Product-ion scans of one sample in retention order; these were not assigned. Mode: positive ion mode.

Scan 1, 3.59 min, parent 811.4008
(121.0245, 8),(126.0531, 13),(138.0551, 7),(144.0655, 7),(167.0310, 17),(179.0318, 8),(186.0741, 41),(197.0422, 10),(204.0847, 45),(205.0928, 8),(211.1443, 11),(214.0662, 7),(215.1385, 26),(232.0817, 7),(256.0780, 12),(274.0908, 100),(275.0956, 13),(292.0974, 31),(293.1026, 7),(308.1961, 13),(391.2375, 6),(495.1804, 7),(523.2866, 6),(537.2947, 6),(638.3501, 10),(733.4347, 6),(751.4340, 28),(753.4291, 6)

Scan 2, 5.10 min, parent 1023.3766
(86.0962, 41),(120.0786, 55),(136.0746, 100),(169.1322, 74),(197.1266, 65),(211.1430, 34),(231.1691, 87),(258.1073, 44),(292.1275, 67),(310.2116, 44),(354.2126, 35),(421.1713, 53),(441.3061, 69),(615.8696, 44),(616.3707, 41),(730.9542, 62),(731.4543, 52),(732.4305, 36),(732.9379, 38),(781.9653, 76),(782.4662, 64),(843.4972, 34),(914.4981, 40),(954.1931, 47),(954.5296, 51),(1003.2150, 37),(1003.5508, 47),(1003.8832, 43)

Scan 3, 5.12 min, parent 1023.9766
(86.0956, 43),(120.0792, 63),(136.0744, 100),(169.1322, 82),(197.1264, 70),(211.1426, 33),(231.1691, 89),(258.1072, 50),(292.1277, 65),(354.2107, 31),(421.1714, 45),(441.3070, 70),(615.8735, 38),(616.3719, 37),(730.9514, 62),(731.4506, 39),(732.4338, 37),(732.9381, 35),(781.9681, 66),(782.4728, 65),(782.9712, 34),(843.5013, 36),(914.2433, 34),(914.5012, 41),(953.8588, 42),(954.1923, 58),(954.5275, 44),(1003.5453, 49)

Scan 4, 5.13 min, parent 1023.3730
(86.0958, 50),(120.0794, 60),(136.0737, 98),(169.1327, 80),(181.0956, 31),(197.1268, 59),(211.1441, 41),(226.1195, 32),(231.1685, 100),(258.1054, 62),(292.1274, 47),(310.2134, 41),(421.1718, 51),(441.3081, 75),(615.8691, 45),(730.4103, 33),(730.9520, 66),(731.4586, 46),(732.4377, 34),(732.9368, 40),(781.9663, 65),(782.4673, 62),(914.4899, 33),(954.1843, 46),(954.5244, 48),(1003.2169, 51),(1003.5504, 44),(1003.8834, 32)

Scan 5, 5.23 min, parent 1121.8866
(86.0956, 42),(120.0794, 57),(136.0741, 72),(169.1316, 100),(185.1628, 44),(197.1265, 93),(211.1421, 43),(213.1585, 63),(231.1688, 69),(258.1064, 44),(292.1273, 47),(310.2108, 95),(354.2130, 35),(421.1708, 55),(441.3060, 76),(615.8694, 40),(730.9514, 79),(731.4540, 73),(743.7446, 42),(744.0755, 50),(744.4133, 38),(830.8008, 37),(868.4915, 33),(1008.2150, 35),(1008.5475, 53),(1008.8799, 48),(1094.6718, 48),(1115.6132, 32)

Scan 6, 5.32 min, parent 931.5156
(86.0964, 37),(136.0742, 47),(143.1162, 72),(169.1322, 47),(171.1114, 47),(183.1460, 29),(197.1275, 33),(211.1428, 31),(231.1684, 100),(233.1268, 66),(245.1116, 43),(258.1076, 26),(261.1214, 48),(421.1709, 32),(441.3076, 27),(613.8007, 28),(614.3057, 26),(649.3219, 92),(649.8219, 67),(722.8558, 50),(723.3559, 39),(734.3724, 36),(779.3966, 42),(779.9014, 40),(835.9413, 25),(836.4407, 34),(864.4545, 25),(921.5221, 33)

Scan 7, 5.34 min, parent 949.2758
(101.0697, 10),(136.0730, 7),(173.1250, 6),(201.1229, 23),(226.1173, 7),(245.1103, 100),(246.1106, 12),(296.1960, 6),(300.1898, 18),(312.1746, 7),(314.1863, 9),(337.2229, 12),(340.1624, 13),(342.1781, 13),(409.2425, 6),(427.2654, 6),(453.2489, 15),(455.2627, 12),(463.2552, 11),(472.2929, 10),(537.3018, 7),(555.3361, 8),(583.3237, 42),(584.3307, 12),(638.3477, 9),(827.4285, 24),(828.4282, 12),(933.5341, 10)

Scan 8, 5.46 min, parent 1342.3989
(227.1018, 28),(300.1903, 10),(326.1705, 30),(340.1604, 11),(342.1812, 7),(395.2635, 7),(409.2417, 10),(453.2440, 7),(455.2631, 16),(463.2550, 9),(475.2217, 100),(476.2252, 22),(477.2202, 7),(583.3243, 59),(584.3270, 22),(603.2771, 8),(638.3537, 19),(639.3538, 8),(707.3776, 8),(933.5383, 10),(968.0178, 8),(968.5259, 9),(1032.6100, 23),(1033.6112, 13),(1057.5393, 38),(1058.5455, 20),(1059.5387, 11),(1071.5836, 8)

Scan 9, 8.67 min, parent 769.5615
(120.9647, 8),(146.9805, 9),(164.0073, 16),(184.0717, 100),(185.0746, 7),(341.3030, 9),(575.5005, 4),(597.4857, 6),(603.5336, 15),(604.5389, 5),(625.5175, 14),(626.5179, 5),(627.5342, 29),(628.5390, 11),(721.4734, 7),(723.4956, 7),(758.5682, 8),(766.5311, 11),(766.5848, 5),(767.5412, 10)

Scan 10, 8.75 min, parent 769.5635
(120.9651, 6),(146.9816, 13),(164.0063, 17),(184.0722, 100),(185.0743, 6),(341.3022, 9),(575.5106, 4),(597.4845, 6),(603.5364, 12),(604.5394, 4),(625.5140, 8),(627.5335, 25),(628.5394, 9),(721.4766, 8),(723.4952, 8),(724.4932, 4),(758.5643, 8),(766.5392, 10),(767.5450, 5)

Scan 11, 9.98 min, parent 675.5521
(95.0847, 5),(184.0697, 37),(239.2323, 4),(313.2695, 8),(337.2339, 4),(337.2708, 6),(397.3295, 6),(411.3470, 7),(433.3332, 4),(537.4857, 8),(538.4934, 4),(565.5298, 6),(575.5006, 31),(576.5054, 13),(577.5104, 7),(673.5023, 67),(675.5550, 100)

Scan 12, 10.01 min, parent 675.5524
(95.0862, 4),(155.0063, 6),(184.0713, 35),(185.0744, 5),(239.2357, 6),(240.2405, 4),(313.2737, 4),(339.2952, 5),(383.3184, 4),(397.3287, 11),(411.3441, 5),(412.3528, 3),(419.3150, 5),(537.4866, 4),(538.5014, 4),(559.4744, 4),(565.5197, 8),(566.5292, 4),(574.4982, 4),(575.5041, 37),(576.5097, 17),(577.5190, 5),(587.5034, 4),(673.4950, 5),(675.5554, 100)

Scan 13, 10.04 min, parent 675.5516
(95.0841, 6),(137.1340, 7),(184.0723, 37),(239.2367, 13),(256.2628, 6),(313.2737, 9),(337.2711, 6),(339.2813, 5),(340.2919, 5),(397.3329, 13),(494.4915, 9),(512.5023, 6),(537.4863, 5),(538.4897, 6),(575.5009, 50),(576.5055, 18),(673.5063, 7),(675.5515, 100)

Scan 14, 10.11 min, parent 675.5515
(123.1157, 5),(184.0722, 85),(185.0725, 7),(239.2312, 4),(263.2372, 4),(313.2741, 10),(339.2882, 4),(383.3172, 4),(411.3451, 8),(537.4817, 4),(551.4977, 5),(575.5064, 40),(576.5078, 23),(577.5131, 4),(587.5068, 5),(673.5047, 5),(675.5544, 100)

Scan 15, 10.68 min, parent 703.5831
(109.0988, 8),(135.1156, 5),(149.1334, 4),(155.0068, 4),(184.0721, 40),(247.2348, 5),(337.2705, 16),(339.2888, 56),(340.2933, 10),(364.2598, 6),(397.3351, 5),(425.3561, 9),(575.5158, 5),(577.5231, 6),(701.4358, 21),(701.5727, 65),(703.5842, 100)

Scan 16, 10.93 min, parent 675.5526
(184.0721, 12),(397.3425, 5),(411.3450, 5),(533.4210, 6),(565.5175, 10),(575.5037, 17),(576.5063, 8),(672.4933, 9),(673.5028, 8),(675.5541, 100)

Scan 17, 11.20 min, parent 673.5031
(184.0744, 7),(293.2040, 9),(313.2677, 5),(319.2278, 16),(355.2813, 7),(549.4143, 7),(557.4141, 6),(575.4996, 7),(585.4473, 6),(671.4822, 13),(673.5051, 100)

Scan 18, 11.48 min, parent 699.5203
(311.2973, 2),(317.2059, 27),(318.2134, 5),(319.2201, 3),(383.3138, 7),(384.3205, 2),(443.2757, 7),(444.2771, 3),(445.2914, 2),(561.4488, 3),(563.4324, 4),(589.4784, 2),(611.4624, 8),(612.4622, 5),(613.4849, 4),(699.5159, 100)

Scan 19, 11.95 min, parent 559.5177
(559.3821, 1),(559.5179, 100)

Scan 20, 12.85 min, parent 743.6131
(184.0722, 16),(439.3789, 8),(461.3600, 5),(743.6155, 100)

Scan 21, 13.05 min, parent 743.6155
(184.0711, 15),(437.3653, 5),(438.3602, 3),(439.3802, 3),(440.3823, 2),(459.3484, 2),(461.3592, 6),(465.3946, 3),(605.5572, 4),(627.5304, 3),(743.6168, 100)

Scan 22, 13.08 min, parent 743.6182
(184.0705, 29),(265.2577, 2),(308.2938, 2),(437.3622, 4),(439.3737, 6),(440.3796, 2),(459.3413, 4),(461.3586, 7),(465.3898, 1),(487.3730, 2),(599.5029, 2),(603.5338, 6),(605.5440, 6),(627.5335, 3),(743.6176, 100)

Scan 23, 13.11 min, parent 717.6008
(184.0706, 29),(306.2749, 5),(308.2925, 7),(313.2730, 3),(411.3452, 8),(412.3511, 5),(433.3328, 11),(439.3754, 9),(440.3886, 3),(461.3596, 10),(577.5204, 8),(578.5171, 4),(579.5334, 13),(580.5433, 3),(601.5212, 6),(717.6019, 100)

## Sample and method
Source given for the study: food metagenome
Mass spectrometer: maXis
Run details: material: Parmiggiano Reggiano DOP 30 months; method: C18 reverse phase UHPLC, maXis Impact HD, ESI positive, LC-MS/MS; extract: ethanol-water (19:1)
Data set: GFOP - Food - Italy - Italy plate1
